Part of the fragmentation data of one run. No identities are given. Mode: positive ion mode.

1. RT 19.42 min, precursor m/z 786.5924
strong (>30%): 184.029
medium (5-30%): 185.033 186.035

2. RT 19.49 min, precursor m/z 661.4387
strong (>30%): 549.314 605.377 661.439
medium (5-30%): 493.252

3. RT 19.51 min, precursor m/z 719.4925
strong (>30%): 184.006 719.494
medium (5-30%): 185.101 659.299 661.441
weak (<5%): 701.631

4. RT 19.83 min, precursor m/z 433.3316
strong (>30%): 127.106 141.113 275.103 289.165 307.294
medium (5-30%): 149.004 293.242 320.976 322.944 373.319 375.231 415.315 416.335 433.326
weak (<5%): 167.115

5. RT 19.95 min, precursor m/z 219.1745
strong (>30%): 133.141 159.085 161.101 177.093 178.016 191.158 201.089 203.175
medium (5-30%): 56.967 58.937 101.140 121.165 122.934 131.045 135.088 160.176 163.126 175.060 204.186

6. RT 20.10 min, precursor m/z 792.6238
strong (>30%): 184.074 262.253
medium (5-30%): 104.107 250.253 280.265 478.330

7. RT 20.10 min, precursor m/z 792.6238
strong (>30%): 262.268 478.334 612.579 630.564 734.549 774.602
medium (5-30%): 184.085 614.670 651.551 663.809 733.523 756.556 757.690
weak (<5%): 368.261 600.663 664.464 758.619 762.663

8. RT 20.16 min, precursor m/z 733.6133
strong (>30%): 184.074
medium (5-30%): 185.077 186.078

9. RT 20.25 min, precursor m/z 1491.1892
strong (>30%): 731.660 760.630 943.722
medium (5-30%): 774.660

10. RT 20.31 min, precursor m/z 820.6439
strong (>30%): 184.073 198.089
medium (5-30%): 139.016 146.982 478.332 504.346 577.517 599.501 798.533
weak (<5%): 602.313 723.497

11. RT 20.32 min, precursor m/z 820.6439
strong (>30%): 762.628 782.639
medium (5-30%): 184.119 198.151 504.496 761.634 783.588

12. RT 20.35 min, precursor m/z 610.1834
strong (>30%): 221.085 355.070
medium (5-30%): 147.066 149.045 239.096 267.000 281.052 285.010 299.062 400.985 415.038
weak (<5%): 344.977 418.997

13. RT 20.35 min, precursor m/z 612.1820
strong (>30%): 221.085 355.071 356.071 357.068
medium (5-30%): 147.066 149.045 222.085 223.081 239.096 267.000 268.997 281.052 282.052 283.049 285.010 286.011 287.008 299.062 301.060 400.985 402.983 417.035

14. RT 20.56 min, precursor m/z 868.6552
strong (>30%): 146.982 504.349 506.361 526.329 600.504 603.533 625.516 627.524 724.502 749.509 808.585
medium (5-30%): 161.097 163.060 184.072 210.109 349.412 408.883 417.914 447.284 537.956 603.275 783.572

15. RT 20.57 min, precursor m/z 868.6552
strong (>30%): 783.641 808.652 810.638
medium (5-30%): 504.348 526.315 809.603 832.643 833.759
weak (<5%): 506.516 586.424 685.503 816.679

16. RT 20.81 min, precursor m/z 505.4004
strong (>30%): 112.966 114.076 119.861 140.905 154.998 352.272 413.055 425.989 447.287 453.880 465.074

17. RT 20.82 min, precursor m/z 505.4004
strong (>30%): 447.280 487.398 488.345 496.884 497.505
medium (5-30%): 225.106 353.351 357.178 363.086 405.176 413.136 415.357 417.371 419.999 431.391 445.251 446.233 448.266 449.435 459.237 463.515 470.183

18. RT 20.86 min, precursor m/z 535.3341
strong (>30%): 329.151 441.298 479.281
medium (5-30%): 235.003 273.080 291.083 385.189 517.531 526.949
weak (<5%): 367.246 423.187

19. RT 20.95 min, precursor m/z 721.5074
strong (>30%): 184.155 379.421 591.571 647.465 661.591 663.629 702.920
medium (5-30%): 177.075 186.048 208.981 437.384 442.863 473.023 478.869 595.437 621.772 627.349 635.536 636.313 677.599 685.895 703.695

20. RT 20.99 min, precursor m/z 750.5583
strong (>30%): 184.074
medium (5-30%): 185.077 186.078

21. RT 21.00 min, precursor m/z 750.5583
strong (>30%): 184.057 663.472
medium (5-30%): 185.085 625.452 626.691 664.514
weak (<5%): 364.320 496.440

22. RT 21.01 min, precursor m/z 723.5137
strong (>30%): 663.460 664.461
medium (5-30%): 599.556 607.450 608.519 665.203 705.566 706.570

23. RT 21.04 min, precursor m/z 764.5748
strong (>30%): 102.128

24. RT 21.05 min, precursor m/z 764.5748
strong (>30%): 378.247 404.158 584.503 663.543 726.206 728.310 746.339 747.421 748.365
medium (5-30%): 184.037 185.137 263.160 372.322 387.342 390.277 416.232 583.612 637.452 679.305 721.343 729.641 734.625

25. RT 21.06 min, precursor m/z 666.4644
strong (>30%): 496.270 497.273 498.276 553.335 554.339 610.401
medium (5-30%): 440.207 441.211 442.214 552.329 609.400
weak (<5%): 304.227

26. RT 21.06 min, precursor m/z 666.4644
strong (>30%): 609.491 610.392
medium (5-30%): 553.413 554.354
weak (<5%): 608.595

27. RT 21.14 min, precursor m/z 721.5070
strong (>30%): 184.145 721.499
medium (5-30%): 185.019 262.198 269.306 283.272 387.120 425.307 531.679 536.430 586.299 591.222 636.281 637.556 661.467 663.561 676.618 677.723 685.375 686.032 704.641 706.333

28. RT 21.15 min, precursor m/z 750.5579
strong (>30%): 184.074
medium (5-30%): 185.077
weak (<5%): 111.893 186.078 291.337 298.935 306.874 346.214 417.737 593.332 663.536

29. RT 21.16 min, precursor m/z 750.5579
strong (>30%): 184.074 625.674 626.634 691.573 707.654 732.834
medium (5-30%): 185.097 186.213 453.388 609.551 663.457 664.497 676.657 690.561 692.758 714.372 715.541 719.454 721.542 722.934 731.987 733.603

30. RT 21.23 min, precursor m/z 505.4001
strong (>30%): 487.359 505.407
medium (5-30%): 407.309 445.351 446.331 447.322 488.495 496.904
weak (<5%): 193.073 283.289 302.968 331.169 345.149 347.101 391.362 421.004 428.294 459.409 461.857 469.473 470.345 497.525

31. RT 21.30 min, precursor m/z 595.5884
strong (>30%): 537.489
medium (5-30%): 535.270 577.435

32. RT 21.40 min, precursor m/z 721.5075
strong (>30%): 184.028
medium (5-30%): 185.017
weak (<5%): 661.470 703.787

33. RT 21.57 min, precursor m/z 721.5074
strong (>30%): 184.074
medium (5-30%): 185.077 649.864
weak (<5%): 108.149 126.133 152.972 339.728 360.949 424.075 476.830 579.316 592.410 678.436

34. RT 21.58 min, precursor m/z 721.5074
strong (>30%): 721.508
medium (5-30%): 184.087 636.309 661.530 662.416 663.434 685.337 702.871 703.609 704.535
weak (<5%): 561.228 577.569 597.513 623.399 631.575 637.254 645.680 648.869 658.718 675.552 677.353 686.760

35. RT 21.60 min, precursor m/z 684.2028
strong (>30%): 221.085 341.018 355.070 359.029 429.090
medium (5-30%): 147.066 149.045 207.033 223.064 225.043 239.096 267.000 281.052 285.010 299.062 400.985 475.004

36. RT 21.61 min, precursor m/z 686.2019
strong (>30%): 149.045 221.085 225.043 341.018 342.019 343.016 355.070 356.071 357.068 359.029 360.029 361.027 431.088
medium (5-30%): 147.066 222.085 223.080 239.095 281.052 285.010 402.983 429.089 430.089

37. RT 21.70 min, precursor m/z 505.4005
strong (>30%): 487.426 496.971 505.397
medium (5-30%): 253.090 309.296 315.142 431.150 443.317 445.297 446.125 447.415 449.190 461.334 469.172 477.568 486.731 488.350
weak (<5%): 389.288 393.172 405.232 419.409 452.145

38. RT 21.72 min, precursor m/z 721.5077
strong (>30%): 184.073
medium (5-30%): 93.030 115.910 219.213 223.746 251.983 320.764 383.343 457.803 485.842 497.289 504.611 624.077 649.742

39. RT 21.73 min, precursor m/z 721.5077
strong (>30%): 184.080 575.750 661.374 663.462 685.568 703.045 703.778 704.695
medium (5-30%): 433.655 477.299 545.355 597.551 633.380 635.623 636.505 645.444 665.342 673.550 675.663 687.492 696.074 698.499

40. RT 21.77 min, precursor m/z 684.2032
strong (>30%): 221.085 341.018 355.070 359.029 429.090
medium (5-30%): 147.066 149.045 207.033 223.064 225.043 239.096 267.000 281.052 285.010 299.062 400.985 475.005

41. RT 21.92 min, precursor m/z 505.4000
strong (>30%): 447.289
medium (5-30%): 106.068 228.935 311.291 340.788 403.804 446.272 485.313

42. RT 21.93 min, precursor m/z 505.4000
strong (>30%): 446.314 447.247 487.286 496.883
medium (5-30%): 251.053 267.097 294.215 295.336 408.363 427.079 445.284 448.191 449.261 477.402 488.367 497.571
weak (<5%): 205.022 261.257 342.956 359.181 421.174 473.543

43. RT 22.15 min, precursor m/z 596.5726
strong (>30%): 162.937 175.056 242.169 271.161 274.168 362.324 392.016 426.872

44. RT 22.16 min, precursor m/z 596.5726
strong (>30%): 523.264 538.334 578.592 579.453
medium (5-30%): 139.160 156.966 285.284 312.373 326.399 410.771 458.525 467.510 495.381 506.093 511.233 536.451 537.304 539.294 550.463 553.487 563.451 577.414

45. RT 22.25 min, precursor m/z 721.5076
strong (>30%): 184.074 269.248 270.253 560.500
medium (5-30%): 196.043 224.924 302.789 359.107 411.741 415.273 555.407 600.640 646.288

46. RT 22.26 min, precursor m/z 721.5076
strong (>30%): 269.267 560.557 636.442 661.519 663.545 703.576 704.639
medium (5-30%): 329.257 423.225 465.362 467.344 580.655 589.576 595.409 648.626 665.648 677.905 685.080 685.908 702.926 707.151 712.778

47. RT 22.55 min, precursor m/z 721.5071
strong (>30%): 184.073 208.108
medium (5-30%): 95.890 109.102 269.136 327.168 336.113 511.586

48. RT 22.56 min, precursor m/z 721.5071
strong (>30%): 636.388 661.425 663.376 702.940 703.691 704.526
medium (5-30%): 313.259 465.435 535.166 565.677 589.499 591.372 603.301 623.602 633.519 645.573 660.280 662.284 665.460 677.340 685.068 685.757

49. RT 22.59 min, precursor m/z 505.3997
strong (>30%): 487.291 496.938
medium (5-30%): 193.230 225.208 252.845 347.090 404.273 407.277 413.209 416.824 421.144 428.278 439.004 443.216 445.410 446.445 447.261 459.393 462.118 464.119 469.364 488.386

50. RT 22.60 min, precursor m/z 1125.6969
strong (>30%): 899.453 955.501 1011.525 1067.691 1125.682
medium (5-30%): 771.418 772.484 841.305 1040.726 1065.722
weak (<5%): 474.206 809.442 843.497 1012.626 1064.852 1107.690

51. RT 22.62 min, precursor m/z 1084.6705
strong (>30%): 1067.708
medium (5-30%): 1011.029 1011.698 1024.865 1067.044
weak (<5%): 999.907 1026.791

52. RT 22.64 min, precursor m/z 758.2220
strong (>30%): 149.045 221.085 281.052 299.062 341.019 355.071 359.029 415.038
medium (5-30%): 147.066 207.033 225.043 239.096 267.000 285.010 326.966 344.977 400.985 429.090 475.004
weak (<5%): 167.056 503.109

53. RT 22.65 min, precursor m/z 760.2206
strong (>30%): 149.045 221.085 281.052 282.052 283.049 299.062 341.018 342.019 343.016 355.070 359.029 415.037 417.035
medium (5-30%): 147.066 225.043 300.062 301.059 356.071 357.068 360.030 361.027 416.038

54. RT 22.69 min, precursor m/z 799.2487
strong (>30%): 184.053
medium (5-30%): 739.553 781.737

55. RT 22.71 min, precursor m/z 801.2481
strong (>30%): 184.073 198.089
medium (5-30%): 139.015 185.077
weak (<5%): 199.094

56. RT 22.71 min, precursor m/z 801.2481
strong (>30%): 184.005
medium (5-30%): 185.078 198.122 782.746 783.694

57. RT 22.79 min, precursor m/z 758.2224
strong (>30%): 149.045 221.085 281.052 299.062 341.018 355.070 359.029 415.037
medium (5-30%): 147.066 207.032 225.043 239.095 266.999 285.011 326.966 344.977 429.090 475.004
weak (<5%): 167.055 400.983

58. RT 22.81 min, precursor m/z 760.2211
strong (>30%): 184.074
medium (5-30%): 147.066 149.045 221.085 225.043 281.052 282.052 283.049 299.062 300.063 301.059 341.018 342.018 343.016 355.071 357.069 359.030 360.030 361.028 415.038 416.038 417.033

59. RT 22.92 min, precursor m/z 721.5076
strong (>30%): 95.086 105.929 168.137 207.820 258.322 271.746 285.077 298.758 636.249

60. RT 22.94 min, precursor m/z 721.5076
strong (>30%): 661.444 663.557 703.444
medium (5-30%): 219.191 377.033 381.378 464.899 545.369 591.278 602.935 623.444 633.510 636.361 677.193 678.594 685.485 686.453 689.466 691.940 702.197 704.404 711.943

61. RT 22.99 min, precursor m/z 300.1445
strong (>30%): 282.235 283.301
medium (5-30%): 168.211 178.085 199.249 236.231 240.266 242.256 245.185 285.073
weak (<5%): 272.339

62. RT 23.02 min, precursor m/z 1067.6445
strong (>30%): 843.397 899.459 955.520
medium (5-30%): 260.296 295.165 439.500 517.943 787.336 858.999 950.490 1011.578
weak (<5%): 137.146 286.260 625.210

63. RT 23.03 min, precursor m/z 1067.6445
strong (>30%): 1011.668 1012.458
medium (5-30%): 955.555 956.519

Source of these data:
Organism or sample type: Homo sapiens
MS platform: LTQ Velos ETD
Material: cerebrospinal fluid
Method: lipidomics LC-MS/MS positive mode
Clinical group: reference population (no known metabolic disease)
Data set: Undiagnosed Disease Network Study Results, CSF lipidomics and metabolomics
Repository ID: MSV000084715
